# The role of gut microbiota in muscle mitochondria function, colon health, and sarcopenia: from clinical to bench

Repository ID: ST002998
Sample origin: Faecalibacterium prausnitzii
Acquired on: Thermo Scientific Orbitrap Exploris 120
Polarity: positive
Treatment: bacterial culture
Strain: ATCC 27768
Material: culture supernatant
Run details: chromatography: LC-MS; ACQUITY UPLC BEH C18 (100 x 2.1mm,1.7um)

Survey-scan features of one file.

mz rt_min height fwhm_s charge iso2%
454.3 3.60 4.4e5 3 - -
322.2 3.60 4.3e5 4 - -
1014.0 3.60 4.2e5 3 - -
796.9 3.60 3.8e5 3 - -
511.2 3.60 3.2e5 3 - -
908.5 3.60 2.4e5 5 - -
678.3 3.61 3.4e6 5 - -
362.2 3.61 1.7e6 4 1 -
903.9 3.61 1.6e6 5 1 21
903.4 3.61 1.4e6 4 1 21
416.2 3.61 1.4e6 3 - -
438.2 3.61 1.2e6 3 - -
340.1 3.61 1.1e6 3 - -
892.9 3.61 1.0e6 5 1 -
456.3 3.61 1.0e6 3 - -
892.4 3.61 9.6e5 4 - -
769.4 3.61 9.2e5 5 - -
1095.5 3.61 7.6e5 4 1 -
900.5 3.61 7.5e5 6 1 -
900.8 3.61 6.6e5 5 - -
893.8 3.61 6.3e5 4 - -
791.4 3.61 6.0e5 5 - -
1107.5 3.61 5.5e5 5 - -
991.5 3.61 5.3e5 5 1 -
914.9 3.61 4.9e5 5 - -
428.2 3.61 4.8e5 4 - -
1106.5 3.61 4.7e5 3 - -
302.1 3.61 4.4e5 5 - -
309.1 3.61 4.2e5 3 - -
1002.5 3.61 3.5e5 3 1 -
705.4 3.61 3.0e5 6 - -
403.2 3.61 2.8e5 8 - -
224.2 3.61 2.7e5 3 - -
799.9 3.61 2.5e5 5 - -
1150.6 3.61 2.3e5 6 - -
348.2 3.62 3.0e6 5 1 27
723.7 3.62 2.1e6 4 1 -
220.1 3.62 1.8e6 3 - -
310.2 3.62 1.7e6 3 - -
723.4 3.62 1.7e6 4 1 -
547.3 3.62 1.7e6 3 1 -
252.1 3.62 1.6e6 3 - -
674.3 3.62 1.6e6 3 - -
724.0 3.62 1.4e6 4 - -
1085.0 3.62 1.3e6 5 1 -
1084.5 3.62 1.3e6 5 1 28
496.8 3.62 1.2e6 3 - -
885.5 3.62 1.1e6 4 - -
893.5 3.62 1.1e6 6 1 -
814.9 3.62 9.8e5 3 1 -
700.3 3.62 9.6e5 5 - -
1096.0 3.62 9.4e5 4 1 -
696.3 3.62 8.4e5 3 - -
242.1 3.62 7.8e5 3 - -
803.9 3.62 7.7e5 3 1 -
741.4 3.62 7.5e5 3 1 -
804.4 3.62 7.2e5 3 - -
1107.0 3.62 7.2e5 3 1 -
306.1 3.62 7.0e5 3 - -
715.3 3.62 6.2e5 2 - -
83.9 3.62 5.8e5 3 - -
992.0 3.62 5.6e5 5 - -
365.1 3.62 4.7e5 4 - -
380.1 3.62 4.7e5 4 - -
1003.0 3.62 3.6e5 5 - -
623.3 3.62 3.4e5 5 - -
577.3 3.62 3.3e5 4 - -
509.2 3.62 2.8e5 5 - -
355.2 3.62 2.6e5 9 - -
740.9 3.62 2.4e5 3 - -
358.2 3.63 3.0e6 5 - -
216.1 3.63 2.9e6 4 - -
429.2 3.63 2.7e6 3 - -
451.2 3.63 2.3e6 3 - -
893.1 3.63 1.6e6 4 1 -
636.3 3.63 1.4e6 2 1 -
885.8 3.63 1.2e6 4 - -
450.3 3.63 1.1e6 5 - -
892.8 3.63 1.0e6 5 1 -
886.1 3.63 6.6e5 4 - -
793.4 3.63 4.8e5 4 - -
898.5 3.63 4.6e5 8 - -
527.3 3.63 4.5e5 6 - -
812.4 3.63 3.9e5 5 - -
482.2 3.63 3.7e5 6 - -
171.1 3.63 3.0e5 27 - -
408.2 3.63 2.7e5 6 - -
492.2 3.63 2.2e5 5 - -
787.4 3.64 1.9e6 3 1 24
421.2 3.64 1.1e6 3 - -
635.3 3.64 8.1e5 3 - -
160.1 3.64 8.1e5 3 - -
297.1 3.64 5.2e5 5 - -
735.9 3.64 5.2e5 3 - -
528.3 3.64 5.1e5 4 - -
809.4 3.64 5.1e5 3 - -
736.4 3.64 4.4e5 4 1 -
212.1 3.64 4.3e5 5 - -
596.8 3.64 3.7e5 3 - -
130.0 3.65 3.2e6 3 - -
